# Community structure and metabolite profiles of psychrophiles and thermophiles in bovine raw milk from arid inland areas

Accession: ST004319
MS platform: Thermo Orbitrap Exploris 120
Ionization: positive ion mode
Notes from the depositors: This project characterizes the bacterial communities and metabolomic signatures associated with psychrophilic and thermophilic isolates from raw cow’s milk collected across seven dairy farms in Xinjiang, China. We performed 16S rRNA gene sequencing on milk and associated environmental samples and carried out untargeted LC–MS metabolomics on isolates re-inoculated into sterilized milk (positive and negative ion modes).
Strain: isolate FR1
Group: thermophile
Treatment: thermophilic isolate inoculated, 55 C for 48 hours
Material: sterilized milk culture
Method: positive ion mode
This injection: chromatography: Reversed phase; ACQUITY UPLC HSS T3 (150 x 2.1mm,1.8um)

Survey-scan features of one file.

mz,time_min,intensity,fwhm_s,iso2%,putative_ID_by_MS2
100.174,7.08,2.9e6,1,-,
308.259,7.08,1.0e6,3,-,
573.410,7.08,1.0e6,3,-,
551.397,7.09,1.3e6,2,-,
554.376,7.09,8.5e5,3,-,
443.300,7.09,8.6e5,6,-,
553.874,7.10,1.7e6,3,-,
531.861,7.11,2.1e6,3,-,
529.383,7.11,1.6e6,3,-,
205.196,7.11,5.0e6,3,-,
121.101,7.11,7.7e5,2,-,
534.338,7.12,8.1e5,3,-,
430.381,7.12,1.3e6,21,-,
512.325,7.13,9.1e5,3,-,
404.051,7.13,4.0e6,3,67,
509.848,7.13,2.7e6,3,-,
507.370,7.13,2.1e6,3,-,
429.374,7.14,9.4e5,21,-,
485.357,7.15,2.0e6,3,-,
487.835,7.15,2.5e6,3,-,
490.312,7.15,1.1e6,3,-,
125.091,7.16,1.6e6,28,-,
463.344,7.16,1.7e6,3,-,
465.822,7.17,2.8e6,3,-,
468.299,7.18,1.4e6,3,-,
446.286,7.18,1.1e6,3,-,
908.654,7.18,1.1e6,3,-,
864.628,7.18,2.2e6,3,14,
310.311,7.18,1.7e6,4,-,
124.087,7.18,2.2e7,27,-,C6H10N3+
443.809,7.18,2.2e6,3,-,
820.601,7.20,3.1e6,2,14,
825.557,7.20,1.7e6,3,14,
424.273,7.21,8.9e5,3,-,
776.575,7.22,2.6e6,3,13,
781.529,7.23,1.9e6,3,-,
280.264,7.24,8.0e6,3,-,
336.327,7.24,5.1e6,4,-,C22H41NO [M+H]+
732.549,7.24,3.5e6,3,11,
737.504,7.24,2.5e6,3,14,
376.320,7.24,8.6e5,3,-,
263.238,7.24,8.3e5,3,-,
688.523,7.26,3.8e6,3,-,C34H74NO12+
693.479,7.26,2.2e6,3,-,
340.395,7.26,2.9e6,12,-,
463.132,7.26,2.5e6,3,25,
445.122,7.26,1.9e6,3,23,
371.102,7.26,1.3e6,3,17,
485.114,7.27,3.2e6,3,25,
223.064,7.27,9.2e5,3,-,
480.159,7.27,9.2e5,2,-,
644.496,7.27,3.8e6,3,-,
628.197,7.27,3.3e6,5,-,
649.452,7.27,2.7e6,3,-,
322.275,7.28,1.9e6,3,-,C20H36NO2+
629.198,7.28,1.9e6,5,-,
605.426,7.29,2.9e6,3,7,
633.152,7.29,1.6e6,5,38,
630.195,7.29,1.3e6,5,-,
600.470,7.29,4.2e6,3,-,
100.285,7.29,2.1e6,16,-,
404.051,7.30,6.6e6,3,78,
408.044,7.30,8.0e5,3,-,
561.399,7.31,2.8e6,4,12,
556.444,7.31,4.2e6,3,8,
512.417,7.33,4.8e6,3,5,
517.373,7.33,3.6e6,3,7,
473.346,7.34,5.0e6,3,-,
468.391,7.34,4.1e6,3,6,
429.320,7.35,5.9e6,3,4,
385.294,7.35,4.7e6,4,-,
424.365,7.35,3.4e6,3,-,
341.267,7.35,3.0e6,3,-,
380.338,7.35,2.1e6,3,-,
363.312,7.35,1.7e6,3,-,C20H43O5+
319.285,7.35,1.0e6,3,-,
336.312,7.36,8.6e5,3,-,
540.412,7.38,8.8e5,7,-,
124.087,7.39,2.2e7,7,-,C6H10N3+
203.180,7.39,3.2e6,3,-,C15H23+
352.322,7.39,1.7e6,3,-,
374.304,7.39,1.1e6,3,-,
496.386,7.41,9.3e5,7,-,
413.289,7.41,1.0e6,8,-,
545.367,7.41,8.1e5,7,-,
457.315,7.42,1.5e6,7,-,
501.341,7.42,1.2e6,8,-,
452.360,7.42,8.5e5,7,-,
553.257,7.44,8.2e5,3,-,
